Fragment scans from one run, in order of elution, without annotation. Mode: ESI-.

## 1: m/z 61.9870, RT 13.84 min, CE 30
M/Z	61.987
Int.	999

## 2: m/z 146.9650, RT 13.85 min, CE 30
M/Z	61.987
Int.	999

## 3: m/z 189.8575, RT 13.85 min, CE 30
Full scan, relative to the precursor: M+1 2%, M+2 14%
M/Z	61.987	143.864	161.875	189.857
Int.	192	999	419	145

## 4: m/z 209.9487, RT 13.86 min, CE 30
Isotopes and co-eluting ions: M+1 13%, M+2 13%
M/Z	61.987	209.949
Int.	999	768

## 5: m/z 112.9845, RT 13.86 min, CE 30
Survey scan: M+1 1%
M/Z	54.149	57.712	64.169	68.994	85.029	95.345
Int.	446	596	545	999	595	503

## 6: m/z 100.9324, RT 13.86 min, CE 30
M/Z	59.013	73.028	100.932
Int.	402	449	999

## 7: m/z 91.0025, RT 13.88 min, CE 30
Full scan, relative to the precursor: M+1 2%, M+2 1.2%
M/Z	58.951	68.438	86.356
Int.	904	832	999

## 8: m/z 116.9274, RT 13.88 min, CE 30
M/Z	73.028	99.925	116.927
Int.	39	132	999

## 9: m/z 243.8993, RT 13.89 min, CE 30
M/Z	61.987	197.906	243.899
Int.	999	427	471

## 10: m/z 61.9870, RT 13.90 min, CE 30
M/Z	61.987
Int.	999

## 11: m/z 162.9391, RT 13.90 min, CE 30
M/Z	61.987	116.920
Int.	999	34

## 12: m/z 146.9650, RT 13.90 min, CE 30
M/Z	61.987
Int.	999

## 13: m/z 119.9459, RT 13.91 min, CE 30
M/Z	61.987	89.236	98.228	110.301	118.295
Int.	999	54	55	52	52

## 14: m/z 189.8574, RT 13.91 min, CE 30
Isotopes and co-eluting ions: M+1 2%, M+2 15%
M/Z	61.987	143.864	161.875	189.858
Int.	205	999	483	147

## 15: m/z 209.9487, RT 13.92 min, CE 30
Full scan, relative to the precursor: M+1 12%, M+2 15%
M/Z	61.987	209.949
Int.	999	757

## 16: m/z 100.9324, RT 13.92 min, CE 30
M/Z	53.989	59.013	73.028	91.061	100.932
Int.	58	208	314	58	999

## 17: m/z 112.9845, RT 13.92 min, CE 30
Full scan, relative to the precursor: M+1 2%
M/Z	55.195	68.995
Int.	480	999

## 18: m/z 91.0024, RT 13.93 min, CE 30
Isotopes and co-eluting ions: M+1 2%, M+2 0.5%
M/Z	50.804	58.590	71.311	71.847
Int.	861	794	999	896

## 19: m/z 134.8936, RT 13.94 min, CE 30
M/Z	61.033	67.046	101.983	134.894
Int.	20	19	21	999

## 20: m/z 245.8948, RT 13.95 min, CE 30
M/Z	61.987	199.901	245.895
Int.	999	370	439

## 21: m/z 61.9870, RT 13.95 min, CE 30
M/Z	61.987
Int.	999

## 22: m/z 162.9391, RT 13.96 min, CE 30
M/Z	61.987	116.920
Int.	999	38

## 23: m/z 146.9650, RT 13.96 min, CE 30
M/Z	61.987
Int.	999

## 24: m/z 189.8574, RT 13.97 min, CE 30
M/Z	61.987	143.864	161.875	189.858
Int.	174	999	481	138

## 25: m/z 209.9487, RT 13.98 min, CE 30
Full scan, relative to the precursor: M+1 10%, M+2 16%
M/Z	61.987	209.949
Int.	999	813

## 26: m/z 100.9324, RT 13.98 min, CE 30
M/Z	59.013	71.013	73.028	100.932
Int.	210	72	374	999

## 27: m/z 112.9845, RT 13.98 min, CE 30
M/Z	55.060	68.995	73.588	78.369
Int.	465	999	559	491

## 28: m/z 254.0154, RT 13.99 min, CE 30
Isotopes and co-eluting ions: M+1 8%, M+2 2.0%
M/Z	61.987	217.850
Int.	999	66

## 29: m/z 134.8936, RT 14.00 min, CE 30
M/Z	52.210	53.940	60.337	85.320	134.894
Int.	25	31	23	25	999

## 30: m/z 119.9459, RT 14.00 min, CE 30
M/Z	52.393	53.558	57.374	61.716	61.987	107.548
Int.	51	46	48	45	999	46

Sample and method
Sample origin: Arabidopsis thaliana
Mass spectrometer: Thermo Q Exactive HF hybrid Orbitrap
Material: plant tissue
Method: HILIC amide, negative mode
Project: Arabidopsis Nit1 knockout metabolomics
